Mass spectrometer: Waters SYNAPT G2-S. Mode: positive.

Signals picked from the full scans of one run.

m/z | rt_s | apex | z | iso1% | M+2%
142.949 | 42 | 1.6e3 | - | - | -
114.092 | 46 | 2.5e3 | - | - | -
146.118 | 46 | 2.5e3 | - | - | -
332.094 | 46 | 1.6e3 | - | - | -
158.093 | 46 | 1.2e3 | - | - | -
186.112 | 46 | 9.5e2 | - | - | -
187.108 | 51 | 2.6e3 | - | - | -
204.085 | 51 | 2.2e3 | - | - | -
126.055 | 51 | 1.8e3 | - | - | -
258.980 | 51 | 1.4e3 | - | - | -
423.146 | 51 | 1.2e3 | - | - | -
186.075 | 51 | 1.0e3 | - | - | -
183.076 | 51 | 6.0e2 | - | - | -
328.956 | 54 | 2.1e3 | - | - | -
164.071 | 54 | 1.8e3 | - | - | -
231.160 | 54 | 1.6e3 | - | - | -
286.071 | 54 | 1.4e3 | - | - | -
404.996 | 54 | 1.2e3 | - | - | -
347.976 | 54 | 9.6e2 | - | - | -
223.938 | 54 | 7.5e2 | - | - | -
224.053 | 59 | 2.7e3 | - | - | -
230.139 | 59 | 2.2e3 | - | - | -
160.097 | 59 | 2.2e3 | - | - | -
313.063 | 59 | 1.9e3 | - | - | -
124.050 | 59 | 1.8e3 | - | - | -
142.065 | 59 | 1.7e3 | - | - | -
283.165 | 59 | 1.3e3 | - | - | -
347.034 | 59 | 9.9e2 | - | - | -
363.025 | 59 | 9.4e2 | - | - | -
189.039 | 59 | 8.9e2 | - | - | -
173.961 | 59 | 8.9e2 | - | - | -
159.076 | 59 | 8.4e2 | - | - | -
145.967 | 59 | 7.4e2 | - | - | -
182.118 | 59 | 5.7e2 | - | - | -
383.094 | 63 | 2.6e3 | - | - | -
230.114 | 63 | 2.5e3 | - | - | -
150.056 | 63 | 2.0e3 | - | - | -
229.032 | 63 | 1.5e3 | - | - | -
124.991 | 63 | 1.5e3 | - | - | -
154.062 | 63 | 1.4e3 | - | - | -
197.006 | 63 | 1.4e3 | - | - | -
227.139 | 63 | 1.4e3 | - | - | -
137.060 | 63 | 1.3e3 | - | - | -
341.026 | 63 | 1.2e3 | - | - | -
261.094 | 63 | 1.2e3 | - | - | -
308.085 | 63 | 8.6e2 | - | - | -
263.108 | 63 | 8.4e2 | - | - | -
213.097 | 63 | 6.4e2 | - | - | -
112.051 | 66 | 2.5e3 | - | - | -
274.103 | 66 | 2.1e3 | - | - | -
224.066 | 66 | 1.9e3 | - | - | -
107.073 | 66 | 1.4e3 | - | - | -
310.100 | 66 | 1.3e3 | - | - | -
177.066 | 66 | 1.2e3 | - | - | -
366.041 | 66 | 1.0e3 | - | - | -
128.071 | 66 | 7.1e2 | - | - | -
276.180 | 66 | 5.8e2 | - | - | -
235.080 | 71 | 2.0e3 | - | - | -
184.096 | 71 | 1.8e3 | - | - | -
366.176 | 71 | 1.3e3 | - | - | -
313.081 | 71 | 1.2e3 | - | - | -
228.085 | 71 | 1.1e3 | - | - | -
281.074 | 71 | 9.5e2 | - | - | -
274.165 | 71 | 8.8e2 | - | - | -
356.169 | 71 | 8.1e2 | - | - | -
177.958 | 71 | 3.5e2 | - | - | -
163.087 | 74 | 2.4e3 | - | - | -
267.077 | 74 | 2.3e3 | - | - | -
288.121 | 74 | 2.3e3 | - | - | -
167.082 | 74 | 1.7e3 | - | - | -
169.097 | 74 | 1.7e3 | - | - | -
182.997 | 74 | 1.5e3 | - | - | -
213.124 | 74 | 1.2e3 | - | - | -
339.093 | 74 | 1.1e3 | - | - | -
121.077 | 74 | 7.6e2 | - | - | -
401.067 | 74 | 6.4e2 | - | - | -
226.107 | 74 | 6.3e2 | - | - | -
567.130 | 74 | 4.0e2 | - | - | -
196.058 | 79 | 2.0e3 | - | - | -
185.093 | 79 | 1.9e3 | - | - | -
213.087 | 79 | 1.6e3 | - | - | -
165.016 | 79 | 1.5e3 | - | - | -
408.125 | 79 | 9.4e2 | - | - | -
186.993 | 79 | 7.7e2 | - | - | -
108.045 | 82 | 2.3e3 | - | - | -
359.035 | 82 | 2.2e3 | - | - | -
199.058 | 82 | 2.0e3 | - | - | -
406.097 | 82 | 7.5e2 | - | - | -
159.065 | 87 | 2.5e3 | - | - | -
140.082 | 87 | 1.9e3 | - | - | -
395.081 | 87 | 1.0e3 | - | - | -
126.972 | 87 | 6.7e2 | - | - | -
153.911 | 87 | 5.7e2 | - | - | -
244.061 | 91 | 1.8e3 | - | - | -
113.964 | 91 | 1.7e3 | - | - | -
195.912 | 91 | 1.6e3 | - | - | -
112.076 | 91 | 1.2e3 | - | - | -
322.038 | 91 | 1.1e3 | - | - | -
158.081 | 91 | 1.1e3 | - | - | -
191.940 | 91 | 7.6e2 | - | - | -
